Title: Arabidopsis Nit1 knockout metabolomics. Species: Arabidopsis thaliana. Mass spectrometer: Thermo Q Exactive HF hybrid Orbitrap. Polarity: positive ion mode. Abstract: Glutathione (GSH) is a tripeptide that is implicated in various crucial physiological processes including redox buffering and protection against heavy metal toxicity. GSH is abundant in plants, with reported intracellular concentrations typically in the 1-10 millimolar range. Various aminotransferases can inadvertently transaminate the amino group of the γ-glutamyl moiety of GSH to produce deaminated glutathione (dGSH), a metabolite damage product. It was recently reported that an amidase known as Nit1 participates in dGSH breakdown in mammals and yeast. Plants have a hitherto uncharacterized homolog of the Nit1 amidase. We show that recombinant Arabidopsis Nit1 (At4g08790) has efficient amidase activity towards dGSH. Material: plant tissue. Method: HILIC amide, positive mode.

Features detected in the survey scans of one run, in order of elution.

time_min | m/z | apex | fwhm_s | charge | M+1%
4.74 | 124.0395 | 5.9e6 | 2 | - | -
4.74 | 186.1492 | 4.5e6 | 11 | 1 | 14
4.74 | 477.2754 | 3.8e6 | 4 | 1 | 22
4.74 | 349.2057 | 2.0e6 | 11 | - | -
4.74 | 306.1012 | 1.3e6 | 7 | - | -
4.74 | 409.1768 | 1.2e6 | 4 | - | -
4.75 | 117.0631 | 7.8e5 | 3 | - | -
4.76 | 142.0864 | 2.1e6 | 3 | 1 | 7
4.76 | 104.1030 | 1.9e6 | 3 | - | -
4.76 | 278.1239 | 9.4e5 | 7 | - | -
4.76 | 224.0921 | 1.1e6 | 6 | - | -
4.77 | 199.1444 | 3.1e6 | 4 | 1 | 11
4.77 | 60.0811 | 3.1e6 | 4 | 1 | 5
4.77 | 138.1279 | 2.7e6 | 5 | 1 | 13
4.77 | 267.0980 | 2.1e6 | 5 | - | -
4.77 | 503.1918 | 1.6e6 | 4 | 1 | 21
4.77 | 341.1390 | 1.3e6 | 3 | 1 | 10
4.77 | 286.1288 | 1.1e6 | 7 | - | -
4.77 | 104.1261 | 1.0e6 | 3 | - | -
4.78 | 366.2128 | 3.0e6 | 4 | 1 | 23
4.78 | 478.1242 | 2.4e6 | 5 | 1 | 17
4.78 | 218.1035 | 2.4e6 | 5 | 1 | 13
4.78 | 538.2289 | 1.7e6 | 4 | 1 | 41
4.78 | 436.1231 | 1.3e6 | 7 | - | -
4.79 | 103.0579 | 3.8e6 | 3 | - | -
4.79 | 300.1658 | 2.7e6 | 5 | 1 | 16
4.79 | 137.0460 | 1.3e6 | 5 | - | -
4.79 | 200.0921 | 9.7e5 | 4 | - | -
4.81 | 343.2961 | 3.6e6 | 3 | 1 | 19
4.81 | 146.0636 | 3.4e6 | 15 | - | -
4.81 | 83.0605 | 9.0e5 | 11 | - | -
4.81 | 318.3007 | 7.6e5 | 6 | - | -
4.83 | 352.1607 | 2.9e6 | 6 | - | -
4.84 | 350.1452 | 9.2e5 | 7 | - | -
4.85 | 86.0966 | 5.5e6 | 6 | - | -
4.85 | 409.1475 | 2.7e6 | 3 | - | -
4.86 | 103.8152 | 3.1e6 | 5 | - | -
4.86 | 104.3996 | 2.9e6 | 3 | - | -
4.86 | 83.0856 | 9.7e5 | 11 | - | -
4.86 | 112.1573 | 8.0e5 | 4 | - | -
4.87 | 416.4332 | 3.2e6 | 4 | - | -
4.88 | 102.8221 | 2.7e6 | 6 | - | -
4.88 | 354.1763 | 1.5e6 | 4 | - | -
4.88 | 207.2070 | 1.2e6 | 3 | - | -
4.89 | 102.8211 | 2.9e6 | 5 | - | -
4.89 | 105.4168 | 2.8e6 | 7 | - | -
4.89 | 104.4006 | 2.6e6 | 4 | - | -
4.89 | 284.1708 | 2.5e6 | 7 | - | -
4.89 | 267.1443 | 1.5e6 | 7 | - | -
4.89 | 114.0663 | 1.1e6 | 4 | - | -
4.90 | 570.2189 | 5.3e6 | 5 | 1 | 26
4.90 | 392.0747 | 4.0e6 | 4 | - | -
4.90 | 355.1181 | 2.9e6 | 4 | 1 | 25
4.90 | 305.1002 | 2.9e6 | 3 | 1 | 7
4.90 | 289.1262 | 2.8e6 | 4 | - | -
4.90 | 591.1482 | 2.7e6 | 3 | 1 | 29
4.90 | 720.5548 | 2.5e6 | 7 | 1 | 37
4.90 | 575.1738 | 1.5e6 | 3 | - | -
4.90 | 326.1240 | 1.4e6 | 4 | - | -
4.90 | 343.1180 | 1.3e6 | 3 | - | -
4.90 | 219.0655 | 1.0e6 | 3 | - | -
4.90 | 137.0598 | 9.6e5 | 3 | - | -
4.90 | 207.0656 | 8.4e5 | 4 | - | -
4.91 | 108.1322 | 4.3e6 | 7 | - | -
4.91 | 371.1455 | 4.3e6 | 5 | - | -
4.91 | 376.1008 | 1.8e6 | 4 | - | -
4.91 | 60.0811 | 1.6e6 | 9 | - | -
4.92 | 105.4177 | 1.8e6 | 4 | - | -
4.92 | 343.2962 | 1.2e6 | 2 | - | -
4.92 | 104.0981 | 2.6e6 | 4 | - | -
4.92 | 207.1053 | 1.6e6 | 4 | - | -
4.92 | 146.0602 | 1.2e6 | 8 | - | -
4.93 | 192.0658 | 2.6e6 | 4 | 1 | 9
4.93 | 92.0370 | 1.2e6 | 9 | - | -
4.93 | 231.1343 | 1.2e6 | 3 | - | -
4.93 | 189.0947 | 1.0e6 | 3 | - | -
4.93 | 372.1490 | 9.6e5 | 3 | - | -
4.93 | 156.1021 | 8.7e5 | 4 | - | -
4.93 | 393.0785 | 8.0e5 | 4 | - | -
4.94 | 308.1103 | 1.8e6 | 4 | - | -
4.95 | 433.1134 | 5.5e6 | 4 | 1 | 21
4.95 | 101.1158 | 2.4e6 | 3 | - | -
4.95 | 287.0557 | 1.3e6 | 3 | - | -
4.95 | 192.0770 | 8.2e5 | 3 | - | -
4.96 | 176.1106 | 1.3e6 | 4 | - | -
4.97 | 158.0273 | 5.3e6 | 8 | - | -
4.97 | 103.8163 | 1.5e6 | 4 | - | -
4.97 | 210.0610 | 8.4e5 | 1 | - | -
4.98 | 140.0820 | 1.2e6 | 4 | - | -
4.98 | 104.3990 | 1.6e6 | 4 | - | -
4.99 | 177.0661 | 2.8e6 | 8 | - | -
4.99 | 153.1276 | 2.5e6 | 5 | - | -
4.99 | 118.0653 | 2.4e6 | 32 | - | -
5.00 | 416.4332 | 2.6e6 | 2 | - | -
5.00 | 124.1122 | 1.9e6 | 4 | - | -
5.00 | 481.1352 | 1.5e6 | 4 | - | -
5.00 | 436.1230 | 9.8e5 | 4 | - | -
5.00 | 495.1503 | 8.3e5 | 3 | - | -
5.00 | 170.1001 | 8.1e5 | 2 | - | -
5.00 | 464.1085 | 7.6e5 | 5 | - | -
